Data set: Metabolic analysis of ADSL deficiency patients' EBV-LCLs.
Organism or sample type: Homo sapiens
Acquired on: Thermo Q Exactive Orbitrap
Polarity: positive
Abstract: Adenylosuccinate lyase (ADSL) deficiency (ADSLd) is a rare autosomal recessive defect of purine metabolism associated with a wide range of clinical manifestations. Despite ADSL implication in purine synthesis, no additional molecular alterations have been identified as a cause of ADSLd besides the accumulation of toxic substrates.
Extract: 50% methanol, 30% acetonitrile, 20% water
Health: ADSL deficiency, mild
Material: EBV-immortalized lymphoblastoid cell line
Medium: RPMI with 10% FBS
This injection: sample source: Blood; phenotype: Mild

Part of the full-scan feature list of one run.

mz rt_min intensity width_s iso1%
172.097 9.14 2.1e5 177 -
382.200 9.14 2.0e5 24 -
139.050 9.14 1.9e5 44 -
126.060 9.14 1.2e5 14 -
142.123 9.14 1.1e5 15 -
163.054 9.14 1.0e5 33 -
692.025 9.14 1.0e5 16 -
256.154 9.14 1.0e5 14 -
158.097 9.14 1.0e5 37 -
178.107 9.14 9.4e4 18 -
98.060 9.14 8.9e4 30 -
184.133 9.14 8.6e4 21 -
223.096 9.14 7.7e4 10 -
420.015 9.16 3.7e5 21 -
127.050 9.16 2.6e5 44 -
126.016 9.16 2.5e5 16 -
146.118 9.16 2.0e5 25 -
167.082 9.16 1.8e5 52 -
228.269 9.16 1.3e5 19 -
430.071 9.16 1.1e5 68 -
432.068 9.16 1.1e5 52 -
110.071 9.16 1.1e5 9 -
112.051 9.16 9.9e4 63 -
774.077 9.16 9.3e4 9 -
268.154 9.16 8.7e4 25 -
104.074 9.16 8.2e4 37 -
154.044 9.16 8.0e4 25 -
213.123 9.18 1.5e5 145 -
464.635 9.18 1.1e5 16 -
359.092 9.20 3.2e5 18 -
212.126 9.20 2.8e5 9 -
256.166 9.20 2.1e5 119 -
170.081 9.20 1.4e5 112 -
247.129 9.20 1.2e5 20 -
112.039 9.20 9.1e4 35 -
585.555 9.20 8.2e4 10 -
315.158 9.23 8.5e5 37 -
108.011 9.23 5.1e5 15 -
484.106 9.23 4.6e5 16 -
189.030 9.23 4.1e5 18 -
570.179 9.23 2.8e5 19 -
775.072 9.23 1.1e5 9 -
182.118 9.23 1.0e5 26 -
609.120 9.23 9.6e4 11 -
401.195 9.23 8.8e4 11 -
131.118 9.23 8.3e4 32 -
483.408 9.23 7.5e4 21 -
275.258 9.23 7.5e4 10 -
398.033 9.25 6.2e5 16 -
523.048 9.25 4.5e5 15 -
376.051 9.25 4.0e5 11 -
773.077 9.25 3.6e5 11 -
501.066 9.25 2.3e5 10 -
212.081 9.25 1.9e5 26 -
506.088 9.25 1.8e5 23 -
795.057 9.25 1.8e5 13 -
246.022 9.25 1.5e5 13 -
421.599 9.25 1.2e5 11 -
130.050 9.25 9.5e4 23 -
400.028 9.25 8.8e4 10 -
172.133 9.25 8.0e4 21 -
237.196 9.25 7.9e4 13 -
145.044 9.25 7.8e4 9 -
127.021 9.27 4.8e5 14 -
98.984 9.27 3.0e5 14 -
127.019 9.27 2.2e5 14 -
273.018 9.27 2.0e5 18 -
648.063 9.27 1.9e5 11 -
186.124 9.27 1.7e5 111 -
817.040 9.27 1.5e5 6 -
670.044 9.27 1.5e5 14 -
626.080 9.27 1.4e5 8 -
125.984 9.27 1.3e5 9 -
150.000 9.27 1.1e5 15 -
732.549 9.27 1.1e5 14 -
525.043 9.27 1.0e5 6 -
174.992 9.27 9.3e4 30 -
264.159 9.27 8.3e4 35 -
337.177 9.27 8.3e4 23 -
126.018 9.29 3.6e5 13 -
402.128 9.29 1.1e5 10 -
132.076 9.29 9.8e4 6 -
178.071 9.29 7.8e4 21 -
153.091 9.29 7.8e4 9 -
545.030 9.31 2.3e5 18 -
212.112 9.31 1.5e5 26 -
152.071 9.31 1.5e5 82 -
332.999 9.33 1.8e5 174 -
145.134 9.33 1.6e5 18 -
229.118 9.33 1.6e5 77 -
588.993 9.33 1.0e5 5 -
246.133 9.33 9.9e4 32 -
178.107 9.33 9.0e4 20 -
117.091 9.33 9.0e4 13 -
439.382 9.33 7.6e4 20 -
212.103 9.35 3.6e5 47 -
441.997 9.35 2.1e5 24 -
212.066 9.35 1.7e5 6 -
243.134 9.35 9.8e4 13 -
212.149 9.35 9.5e4 15 -
175.091 9.35 9.4e4 11 -
336.311 9.35 8.7e4 9 -
132.081 9.37 4.1e5 5 -
196.064 9.37 2.0e5 13 -
168.066 9.37 1.2e5 40 -
283.175 9.37 1.0e5 16 -
158.173 9.37 9.4e4 8 -
236.113 9.37 9.0e4 13 -
356.975 9.37 8.4e4 9 -
206.102 9.37 8.0e4 28 -
404.076 9.37 7.5e4 6 -
381.074 9.39 4.6e5 11 -
316.982 9.39 3.7e5 16 -
176.092 9.39 3.1e5 33 -
239.148 9.39 2.8e5 174 -
133.063 9.39 2.8e5 6 -
244.118 9.39 1.4e5 71 -
528.070 9.39 1.0e5 5 -
191.128 9.39 1.0e5 8 -
160.181 9.39 8.9e4 24 -
132.023 9.41 2.2e5 13 -
212.078 9.41 1.4e5 26 -
426.059 9.41 1.4e5 5 -
231.134 9.41 1.2e5 19 -
251.054 9.41 1.2e5 10 -
215.103 9.41 1.1e5 64 -
140.071 9.41 9.4e4 11 -
335.095 9.41 8.3e4 20 -
191.103 9.43 1.4e5 14 -
286.201 9.43 9.6e4 14 -
370.197 9.43 9.5e4 8 -
458.066 9.43 9.2e4 10 -
325.143 9.46 2.7e5 14 -
251.175 9.46 1.1e5 10 -
173.092 9.48 5.3e5 16 -
339.621 9.48 3.2e5 13 -
423.183 9.48 2.7e5 38 -
323.026 9.48 2.2e5 9 -
154.047 9.48 1.9e5 10 -
232.041 9.48 1.0e5 14 -
275.104 9.50 4.8e5 50 -
212.087 9.50 4.3e5 52 -
216.022 9.50 3.6e5 15 -
281.993 9.50 1.6e5 11 -
168.946 9.50 1.3e5 14 -
217.070 9.50 1.1e5 8 -
487.190 9.50 1.1e5 9 -
187.999 9.50 9.9e4 11 -
656.252 9.50 9.5e4 13 -
212.085 9.52 4.9e5 65 -
112.087 9.52 3.8e5 175 -
257.149 9.52 3.0e5 9 -
427.154 9.52 2.5e5 10 -
212.109 9.52 1.9e5 33 -
226.107 9.52 1.3e5 64 -
162.984 9.52 1.0e5 8 -
144.102 9.52 9.9e4 9 -
256.059 9.52 9.0e4 8 -
133.063 9.54 5.7e5 11 -
176.029 9.54 5.2e5 10 -
194.102 9.54 4.3e5 36 -
387.117 9.54 2.7e5 8 -
212.063 9.54 2.3e5 26 -
270.148 9.54 1.6e5 13 -
329.069 9.54 1.5e5 9 -
252.048 9.54 1.3e5 9 -
212.179 9.54 1.3e5 21 -
252.078 9.54 1.2e5 8 -
249.145 9.54 1.1e5 11 -
115.095 9.54 1.1e5 13 -
287.059 9.54 9.7e4 6 -
212.106 9.56 5.0e5 60 -
215.094 9.56 3.0e5 18 -
260.172 9.56 1.7e5 14 -
212.112 9.56 1.6e5 11 -
340.122 9.56 1.2e5 9 -
465.207 9.58 2.1e5 11 -
472.265 9.58 1.6e5 5 -
168.069 9.58 1.5e5 5 -
196.073 9.58 1.3e5 6 -
212.078 9.58 1.2e5 11 -
420.049 9.58 1.2e5 16 -
416.056 9.60 3.5e5 13 -
98.984 9.60 3.2e5 13 -
365.146 9.60 3.2e5 10 -
328.187 9.60 3.0e5 11 -
188.092 9.60 2.3e5 91 -
149.117 9.60 1.6e5 4 -
244.079 9.60 7.5e4 15 -
236.150 9.62 6.0e5 18 19
132.097 9.62 5.0e5 20 -
230.096 9.62 3.6e5 11 -
134.019 9.62 3.2e5 9 -
418.053 9.62 2.8e5 15 -
576.233 9.62 1.8e5 13 -
132.200 9.62 1.7e5 9 -
248.137 9.62 1.5e5 11 -
212.129 9.62 1.3e5 8 -
376.269 9.62 1.1e5 10 -
164.092 9.66 2.6e5 11 -
